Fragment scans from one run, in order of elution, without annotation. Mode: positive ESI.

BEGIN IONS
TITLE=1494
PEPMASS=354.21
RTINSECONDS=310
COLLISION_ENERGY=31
103.11 75
174.89 100
336.70 29
END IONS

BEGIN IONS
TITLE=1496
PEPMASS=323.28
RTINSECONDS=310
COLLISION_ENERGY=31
100.09 32
113.19 10
221.29 11
244.26 9
280.27 9
286.35 12
287.30 23
288.33 15
305.30 34
306.29 100
END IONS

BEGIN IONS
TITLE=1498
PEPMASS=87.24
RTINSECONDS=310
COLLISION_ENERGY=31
55.16 100
57.19 7
69.16 63
END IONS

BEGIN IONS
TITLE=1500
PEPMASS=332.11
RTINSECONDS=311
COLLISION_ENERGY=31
297.10 100
299.16 3
313.16 4
315.10 3
END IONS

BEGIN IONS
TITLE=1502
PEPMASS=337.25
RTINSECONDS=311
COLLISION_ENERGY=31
127.06 16
197.05 14
263.32 73
291.29 15
304.38 31
305.26 54
318.57 33
319.34 100
320.32 17
337.27 20
END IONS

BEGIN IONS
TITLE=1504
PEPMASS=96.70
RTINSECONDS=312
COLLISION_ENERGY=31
55.11 88
57.36 8
67.18 10
67.98 12
69.22 100
79.32 12
96.32 14
97.08 48
END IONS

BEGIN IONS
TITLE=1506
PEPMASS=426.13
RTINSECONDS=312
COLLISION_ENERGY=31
355.26 20
373.11 100
391.01 15
END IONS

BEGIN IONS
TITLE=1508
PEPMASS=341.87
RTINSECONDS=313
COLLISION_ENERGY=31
281.27 25
285.21 23
294.95 23
296.78 20
309.07 71
310.19 30
313.12 34
323.21 100
324.22 47
325.09 47
END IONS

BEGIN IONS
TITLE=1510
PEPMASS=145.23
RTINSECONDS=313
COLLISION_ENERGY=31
85.11 100
86.08 6
103.18 4
127.12 52
END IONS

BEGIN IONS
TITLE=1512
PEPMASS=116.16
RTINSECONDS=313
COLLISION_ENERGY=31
70.09 100
84.11 3
END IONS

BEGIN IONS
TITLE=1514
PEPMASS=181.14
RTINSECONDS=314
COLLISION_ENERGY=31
116.07 12
132.08 4
133.15 64
134.16 100
135.10 25
149.08 3
161.98 4
163.07 8
END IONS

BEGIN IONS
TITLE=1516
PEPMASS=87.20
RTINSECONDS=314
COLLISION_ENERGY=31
55.17 100
57.26 10
69.15 52
END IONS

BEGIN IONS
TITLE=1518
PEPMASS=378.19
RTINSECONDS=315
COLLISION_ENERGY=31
144.40 5
145.15 25
216.00 4
216.75 16
288.94 41
360.33 13
360.94 100
END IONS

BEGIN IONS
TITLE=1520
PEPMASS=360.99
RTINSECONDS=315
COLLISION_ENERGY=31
314.97 51
316.10 26
317.09 44
329.10 30
332.56 22
333.75 24
342.60 26
343.38 22
344.21 32
361.32 100
END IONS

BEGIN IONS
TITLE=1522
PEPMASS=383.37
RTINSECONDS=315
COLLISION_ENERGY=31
237.13 25
292.80 26
311.24 11
327.28 30
337.79 34
352.78 11
354.57 21
364.45 68
365.43 100
383.41 77
END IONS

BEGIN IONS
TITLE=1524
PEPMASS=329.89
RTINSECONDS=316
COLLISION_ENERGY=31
244.19 40
273.20 43
283.13 30
285.14 43
287.08 56
297.13 39
298.93 35
300.99 72
311.30 100
313.56 51
END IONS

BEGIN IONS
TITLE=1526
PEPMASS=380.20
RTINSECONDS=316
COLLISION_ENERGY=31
145.06 10
145.99 8
216.90 6
217.73 8
289.27 12
290.02 21
361.37 22
361.98 100
363.08 7
END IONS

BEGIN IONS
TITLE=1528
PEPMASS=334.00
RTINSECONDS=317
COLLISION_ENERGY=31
275.20 26
277.11 38
287.09 35
291.06 27
301.09 56
302.05 32
303.20 34
305.15 42
315.11 100
316.17 45
END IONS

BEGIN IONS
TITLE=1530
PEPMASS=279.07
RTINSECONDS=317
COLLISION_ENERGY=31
149.06 25
204.85 100
219.17 5
END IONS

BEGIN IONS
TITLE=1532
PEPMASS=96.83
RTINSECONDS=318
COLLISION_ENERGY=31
55.17 100
67.44 16
68.24 14
69.20 84
79.07 52
97.12 34
END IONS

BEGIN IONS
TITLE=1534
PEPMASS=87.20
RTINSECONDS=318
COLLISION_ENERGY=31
55.09 100
57.14 11
69.12 71
END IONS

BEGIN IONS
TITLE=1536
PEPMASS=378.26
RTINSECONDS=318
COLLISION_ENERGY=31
144.35 3
145.03 20
215.97 4
216.86 14
288.27 3
288.95 30
360.86 100
END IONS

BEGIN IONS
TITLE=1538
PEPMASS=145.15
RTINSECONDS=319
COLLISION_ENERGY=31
85.12 100
86.18 6
99.07 3
103.11 5
127.06 49
END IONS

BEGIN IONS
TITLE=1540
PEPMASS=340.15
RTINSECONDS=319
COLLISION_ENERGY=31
189.22 11
213.26 23
231.13 100
247.16 9
305.15 23
307.19 12
311.01 9
321.23 17
322.43 18
323.21 66
END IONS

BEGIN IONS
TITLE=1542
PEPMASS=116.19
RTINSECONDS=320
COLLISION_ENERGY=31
70.08 100
END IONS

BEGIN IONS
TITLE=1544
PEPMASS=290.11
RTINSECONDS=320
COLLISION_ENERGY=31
226.97 3
243.11 4
257.06 7
258.08 3
260.99 3
271.10 10
272.94 100
END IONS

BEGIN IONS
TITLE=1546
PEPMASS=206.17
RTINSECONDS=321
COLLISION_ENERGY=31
191.16 100
END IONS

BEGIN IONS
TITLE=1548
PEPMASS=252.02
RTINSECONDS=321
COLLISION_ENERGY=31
177.09 3
191.04 5
207.03 4
209.03 5
222.98 100
224.00 10
233.13 12
234.11 6
END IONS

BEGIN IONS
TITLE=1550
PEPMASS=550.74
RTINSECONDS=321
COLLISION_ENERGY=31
298.41 16
299.45 3
531.48 1
532.47 1
550.74 100
END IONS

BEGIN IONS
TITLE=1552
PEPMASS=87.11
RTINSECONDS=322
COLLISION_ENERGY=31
55.17 100
57.18 11
69.11 59
END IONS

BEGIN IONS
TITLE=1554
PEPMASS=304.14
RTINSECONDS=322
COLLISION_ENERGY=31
228.97 17
257.31 16
271.04 40
272.11 17
273.16 20
285.20 50
286.77 100
288.16 13
294.10 28
295.76 28
END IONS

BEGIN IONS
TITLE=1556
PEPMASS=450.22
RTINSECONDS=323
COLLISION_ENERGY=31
144.53 4
145.15 14
216.60 14
288.52 11
289.12 24
361.06 6
432.93 100
END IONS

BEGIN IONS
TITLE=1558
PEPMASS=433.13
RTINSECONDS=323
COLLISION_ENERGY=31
144.96 83
252.40 37
290.79 79
360.19 40
373.13 100
403.04 44
414.33 34
415.40 49
417.17 38
424.03 51
END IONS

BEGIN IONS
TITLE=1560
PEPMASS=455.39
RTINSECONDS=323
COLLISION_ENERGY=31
218.89 7
242.06 10
290.84 15
292.01 37
383.27 12
409.46 19
422.35 7
437.01 100
438.25 9
455.38 44
END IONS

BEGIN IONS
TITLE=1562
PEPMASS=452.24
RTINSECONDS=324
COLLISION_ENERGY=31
144.97 11
146.00 5
216.65 6
217.65 8
288.94 15
289.95 23
361.95 6
433.43 26
434.03 100
434.99 5
END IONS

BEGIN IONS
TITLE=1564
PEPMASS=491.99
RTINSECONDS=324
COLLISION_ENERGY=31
426.99 44
431.38 21
444.50 20
445.36 19
446.34 22
458.98 100
460.95 18
472.51 20
473.16 36
474.38 29
END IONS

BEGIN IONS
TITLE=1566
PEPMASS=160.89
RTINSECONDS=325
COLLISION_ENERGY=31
114.21 21
115.16 13
117.05 26
118.11 35
119.06 21
128.06 56
129.03 100
133.11 44
142.17 27
143.11 47
END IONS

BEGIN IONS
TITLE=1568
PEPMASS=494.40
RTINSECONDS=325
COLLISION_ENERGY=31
184.15 35
476.34 100
END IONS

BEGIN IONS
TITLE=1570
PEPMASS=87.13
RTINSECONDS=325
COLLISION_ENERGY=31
55.10 100
57.20 12
69.15 46
END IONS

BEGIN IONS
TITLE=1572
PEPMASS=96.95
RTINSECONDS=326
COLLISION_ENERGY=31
55.11 66
69.19 100
79.07 14
END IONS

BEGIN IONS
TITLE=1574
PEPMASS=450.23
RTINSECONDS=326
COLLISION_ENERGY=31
145.01 23
216.73 16
288.22 4
289.00 40
361.06 9
432.41 15
433.03 100
END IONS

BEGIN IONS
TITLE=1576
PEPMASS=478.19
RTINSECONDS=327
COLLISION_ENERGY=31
337.27 100
460.23 4
END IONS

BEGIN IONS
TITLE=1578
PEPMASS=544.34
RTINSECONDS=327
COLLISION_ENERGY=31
184.12 29
526.34 100
END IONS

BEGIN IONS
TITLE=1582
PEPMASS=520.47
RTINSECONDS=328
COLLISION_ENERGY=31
184.15 42
391.22 3
502.37 100
503.42 12
END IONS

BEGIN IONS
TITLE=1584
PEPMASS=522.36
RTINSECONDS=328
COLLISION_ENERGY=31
184.11 3
216.65 15
288.42 11
289.11 37
360.84 11
433.01 9
503.42 14
504.96 100
END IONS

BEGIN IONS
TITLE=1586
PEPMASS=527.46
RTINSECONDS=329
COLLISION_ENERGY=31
160.47 28
471.18 100
472.60 38
473.23 63
481.23 29
502.38 62
508.42 54
509.36 91
510.48 34
527.61 67
END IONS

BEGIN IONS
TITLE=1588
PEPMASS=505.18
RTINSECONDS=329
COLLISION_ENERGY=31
251.73 34
363.46 33
443.25 36
444.95 34
445.85 60
447.35 36
473.01 100
478.15 38
486.96 43
490.01 35
END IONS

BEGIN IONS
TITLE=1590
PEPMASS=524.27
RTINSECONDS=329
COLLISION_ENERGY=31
216.69 7
217.90 5
289.00 19
289.93 22
361.01 5
361.94 8
433.94 7
505.35 16
506.01 100
507.05 4
END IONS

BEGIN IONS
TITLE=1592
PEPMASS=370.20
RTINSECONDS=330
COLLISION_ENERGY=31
243.23 38
261.20 36
281.11 24
296.25 31
310.99 41
338.68 22
339.39 24
351.37 41
352.14 19
353.23 100
END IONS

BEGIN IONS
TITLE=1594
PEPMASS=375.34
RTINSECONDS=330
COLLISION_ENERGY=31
237.41 28
282.40 25
304.10 30
315.18 30
329.33 20
337.62 19
343.44 42
357.05 100
358.11 22
375.45 23
END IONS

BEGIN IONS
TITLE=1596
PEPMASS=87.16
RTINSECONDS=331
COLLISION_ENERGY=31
55.08 100
57.14 13
69.15 44
END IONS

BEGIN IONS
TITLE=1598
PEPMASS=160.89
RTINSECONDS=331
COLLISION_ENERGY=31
128.10 6
128.99 100
142.10 3
143.06 7
END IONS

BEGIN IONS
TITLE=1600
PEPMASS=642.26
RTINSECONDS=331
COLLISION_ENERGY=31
540.42 6
558.24 61
588.17 12
606.17 38
624.10 100
END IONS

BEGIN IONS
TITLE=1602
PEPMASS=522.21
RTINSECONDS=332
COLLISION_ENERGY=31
177.03 5
184.08 100
216.73 6
288.96 18
361.04 5
433.05 4
504.46 80
505.17 21
END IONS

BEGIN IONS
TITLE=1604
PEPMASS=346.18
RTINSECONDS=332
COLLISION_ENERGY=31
311.22 20
313.05 4
329.09 100
END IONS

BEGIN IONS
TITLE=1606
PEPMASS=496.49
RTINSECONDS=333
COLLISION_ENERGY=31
184.07 36
478.40 100
479.45 8
END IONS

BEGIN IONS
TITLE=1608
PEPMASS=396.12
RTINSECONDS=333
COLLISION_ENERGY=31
153.06 11
264.89 3
269.32 19
287.29 41
361.28 14
363.10 4
377.20 4
379.21 100
END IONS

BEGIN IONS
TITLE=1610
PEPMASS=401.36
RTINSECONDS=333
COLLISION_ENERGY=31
309.13 45
341.12 38
368.36 30
369.23 52
382.55 47
383.24 89
384.26 100
392.63 36
393.35 29
401.33 32
END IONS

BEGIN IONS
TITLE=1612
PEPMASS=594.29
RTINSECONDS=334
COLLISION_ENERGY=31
216.79 13
288.26 10
288.96 68
360.93 24
432.92 26
504.91 17
576.37 13
577.07 100
END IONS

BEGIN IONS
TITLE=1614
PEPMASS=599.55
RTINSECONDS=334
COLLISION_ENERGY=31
292.04 18
408.86 19
448.13 20
527.61 27
567.15 41
578.13 21
580.34 25
581.15 100
582.09 19
599.42 47
END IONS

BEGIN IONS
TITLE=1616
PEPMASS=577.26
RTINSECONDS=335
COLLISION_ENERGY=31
312.14 41
473.42 43
515.43 32
517.15 35
520.21 62
543.90 45
545.10 100
556.54 32
560.74 42
577.38 67
END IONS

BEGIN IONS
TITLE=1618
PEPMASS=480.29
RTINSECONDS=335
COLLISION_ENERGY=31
339.30 81
419.20 8
462.12 100
END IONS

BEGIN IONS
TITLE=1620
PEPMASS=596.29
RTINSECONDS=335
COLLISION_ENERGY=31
216.94 10
288.97 45
289.95 30
360.84 14
361.87 12
432.93 14
433.99 15
505.88 16
577.30 72
578.09 100
END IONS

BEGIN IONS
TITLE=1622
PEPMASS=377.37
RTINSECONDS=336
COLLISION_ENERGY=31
210.17 32
220.61 33
279.20 37
289.42 34
295.97 33
341.20 59
345.34 85
347.06 27
358.36 75
359.21 100
END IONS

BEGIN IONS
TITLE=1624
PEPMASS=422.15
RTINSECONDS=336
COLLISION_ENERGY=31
203.26 3
215.16 6
229.25 4
295.29 18
313.33 24
387.40 7
389.21 7
390.22 3
403.40 6
405.29 100
END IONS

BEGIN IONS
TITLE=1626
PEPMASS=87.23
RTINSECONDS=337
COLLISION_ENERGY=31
55.09 100
57.20 9
69.07 46
END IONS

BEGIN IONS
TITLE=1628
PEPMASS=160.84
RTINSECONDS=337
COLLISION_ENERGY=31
117.09 3
128.02 5
129.01 100
142.08 4
143.07 7
END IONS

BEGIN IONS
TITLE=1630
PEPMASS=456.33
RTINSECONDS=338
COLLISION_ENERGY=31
439.12 100
END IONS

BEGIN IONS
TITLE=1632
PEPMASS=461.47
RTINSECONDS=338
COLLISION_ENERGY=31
198.07 9
337.29 100
338.41 23
405.24 33
406.30 5
429.33 8
442.26 6
443.25 16
444.46 7
461.21 5
END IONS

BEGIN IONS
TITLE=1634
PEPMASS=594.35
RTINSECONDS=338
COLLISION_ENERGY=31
216.75 13
288.93 62
361.02 22
432.18 5
432.96 18
504.90 14
561.43 13
562.42 7
576.37 19
577.12 100
END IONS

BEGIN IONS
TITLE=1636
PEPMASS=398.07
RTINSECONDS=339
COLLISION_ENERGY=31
271.25 10
289.22 27
363.28 11
365.27 4
381.20 100
END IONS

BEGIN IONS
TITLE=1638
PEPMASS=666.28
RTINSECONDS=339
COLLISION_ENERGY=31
216.76 13
288.97 81
360.84 27
431.23 12
432.31 10
433.07 26
504.78 28
576.28 5
577.15 11
648.99 100
END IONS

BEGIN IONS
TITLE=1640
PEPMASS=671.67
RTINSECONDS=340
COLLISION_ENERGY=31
307.10 38
363.90 37
436.24 56
599.52 46
636.50 56
639.37 49
641.08 38
652.86 100
653.47 85
671.29 42
END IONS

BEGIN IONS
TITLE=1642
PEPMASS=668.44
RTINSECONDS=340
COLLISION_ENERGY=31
289.02 35
290.01 24
361.04 14
361.93 11
432.88 16
433.90 20
504.99 10
505.92 14
649.28 12
650.07 100
END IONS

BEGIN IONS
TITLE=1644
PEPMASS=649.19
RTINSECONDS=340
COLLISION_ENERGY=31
321.28 24
343.19 16
344.37 21
395.43 27
601.05 15
615.44 20
617.59 20
629.58 21
631.48 17
647.58 100
END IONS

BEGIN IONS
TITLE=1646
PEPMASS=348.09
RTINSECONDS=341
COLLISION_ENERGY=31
331.00 100
END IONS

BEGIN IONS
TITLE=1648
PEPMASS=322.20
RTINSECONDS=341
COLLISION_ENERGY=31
149.23 4
161.13 3
167.11 3
177.13 3
207.19 6
221.27 12
235.24 4
269.31 9
287.25 14
305.27 100
END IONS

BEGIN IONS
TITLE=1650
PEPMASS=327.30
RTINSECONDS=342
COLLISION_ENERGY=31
175.05 21
201.20 22
251.06 29
255.20 27
271.39 20
294.11 47
295.20 64
307.23 27
308.67 32
309.39 100
END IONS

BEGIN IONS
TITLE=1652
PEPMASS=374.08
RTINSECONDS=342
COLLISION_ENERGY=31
339.22 31
340.99 3
357.10 100
END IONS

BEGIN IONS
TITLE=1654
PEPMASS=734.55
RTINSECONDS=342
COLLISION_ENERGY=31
343.25 27
677.01 23
687.53 38
689.54 29
701.52 100
702.53 25
703.49 33
715.61 73
716.81 50
717.64 51
END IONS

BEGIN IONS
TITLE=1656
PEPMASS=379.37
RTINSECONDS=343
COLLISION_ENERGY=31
144.16 14
145.17 20
157.18 8
289.04 15
290.09 11
346.59 6
347.38 22
359.07 10
361.07 100
361.69 7
END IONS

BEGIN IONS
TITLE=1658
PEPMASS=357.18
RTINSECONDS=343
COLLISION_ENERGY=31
135.20 4
177.09 4
247.30 34
265.25 100
282.63 5
283.24 55
325.13 7
338.42 5
339.28 65
END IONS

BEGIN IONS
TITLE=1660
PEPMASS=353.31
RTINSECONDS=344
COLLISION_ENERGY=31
177.14 38
269.15 30
311.32 56
317.24 28
320.16 33
321.14 70
334.21 39
335.31 100
338.28 48
353.51 29
END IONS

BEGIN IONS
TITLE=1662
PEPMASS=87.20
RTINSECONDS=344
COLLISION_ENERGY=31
55.08 100
57.15 9
69.16 53
END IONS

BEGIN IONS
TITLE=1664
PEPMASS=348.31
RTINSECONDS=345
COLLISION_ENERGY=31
161.21 14
175.21 15
189.14 14
203.26 16
235.21 12
249.20 16
261.28 12
279.29 14
330.67 19
331.36 100
END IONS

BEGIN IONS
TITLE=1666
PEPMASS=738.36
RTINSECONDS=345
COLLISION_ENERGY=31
288.37 24
288.98 96
360.99 39
432.72 56
503.73 7
504.85 41
576.86 27
649.11 18
720.35 10
721.14 100
END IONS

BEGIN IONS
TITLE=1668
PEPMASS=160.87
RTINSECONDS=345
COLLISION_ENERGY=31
114.04 5
117.06 5
118.22 4
119.23 3
128.08 12
129.05 100
133.03 5
142.07 6
143.06 13
END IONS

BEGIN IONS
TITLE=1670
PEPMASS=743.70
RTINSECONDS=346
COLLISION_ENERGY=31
289.96 30
292.05 22
362.89 23
467.18 18
613.67 21
670.68 21
707.49 26
723.22 30
725.04 100
725.90 60
END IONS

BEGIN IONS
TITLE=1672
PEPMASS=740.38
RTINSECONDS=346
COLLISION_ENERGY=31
288.93 49
289.94 10
360.85 23
432.93 28
504.96 25
577.06 16
648.91 13
720.18 6
721.09 100
722.14 26
END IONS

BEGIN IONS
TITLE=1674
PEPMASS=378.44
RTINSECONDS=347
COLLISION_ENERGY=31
308.41 55
335.19 36
345.34 89
346.27 100
347.31 96
358.68 39
359.33 59
360.46 69
361.27 72
378.31 43
END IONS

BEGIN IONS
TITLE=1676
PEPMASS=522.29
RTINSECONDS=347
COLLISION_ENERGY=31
208.23 14
209.23 9
216.62 11
288.32 10
289.06 36
360.92 10
432.92 11
489.29 10
503.32 21
504.91 100
END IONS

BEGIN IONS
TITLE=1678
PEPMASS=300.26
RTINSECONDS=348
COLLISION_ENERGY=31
283.10 100
END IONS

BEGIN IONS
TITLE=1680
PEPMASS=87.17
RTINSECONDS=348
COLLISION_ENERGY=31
55.08 100
57.20 9
69.07 57
END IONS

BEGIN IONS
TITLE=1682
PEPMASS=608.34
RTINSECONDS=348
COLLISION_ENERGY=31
309.27 3
559.34 13
589.55 7
590.61 37
591.28 100
END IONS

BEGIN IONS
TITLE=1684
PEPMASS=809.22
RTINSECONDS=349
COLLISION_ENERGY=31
520.40 40
682.36 30
698.60 100
707.47 19
715.15 20
722.66 56
733.07 71
749.36 37
755.25 53
790.53 18
END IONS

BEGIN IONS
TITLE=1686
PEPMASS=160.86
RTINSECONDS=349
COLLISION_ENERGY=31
128.99 100
143.06 4
END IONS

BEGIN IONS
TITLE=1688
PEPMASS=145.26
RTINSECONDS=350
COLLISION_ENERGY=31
85.11 100
86.11 6
99.16 3
103.21 5
127.11 53
END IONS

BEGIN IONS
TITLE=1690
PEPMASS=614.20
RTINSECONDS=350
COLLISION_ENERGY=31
295.29 100
354.93 12
356.08 24
357.07 27
358.21 27
581.28 21
583.42 15
595.33 25
596.44 32
597.57 15
END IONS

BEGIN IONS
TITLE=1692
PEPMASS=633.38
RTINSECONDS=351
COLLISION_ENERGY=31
393.31 18
394.33 32
395.28 100
396.37 15
412.81 30
492.45 22
600.54 40
601.59 11
614.63 10
615.51 26
END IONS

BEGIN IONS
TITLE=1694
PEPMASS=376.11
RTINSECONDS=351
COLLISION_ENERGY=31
209.20 24
265.40 10
343.14 32
344.28 31
345.23 47
347.10 12
357.43 24
358.46 34
359.12 100
361.14 13
END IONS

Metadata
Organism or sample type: Rattus norvegicus
MS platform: Thermo Q Exactive Orbitrap
Study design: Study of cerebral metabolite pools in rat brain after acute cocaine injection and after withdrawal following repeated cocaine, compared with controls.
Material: brain tissue
Method: positive mode, reversed phase C18-PFP
This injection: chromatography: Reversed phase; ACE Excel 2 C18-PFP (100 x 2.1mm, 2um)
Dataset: Cocaine administration and withdrawal
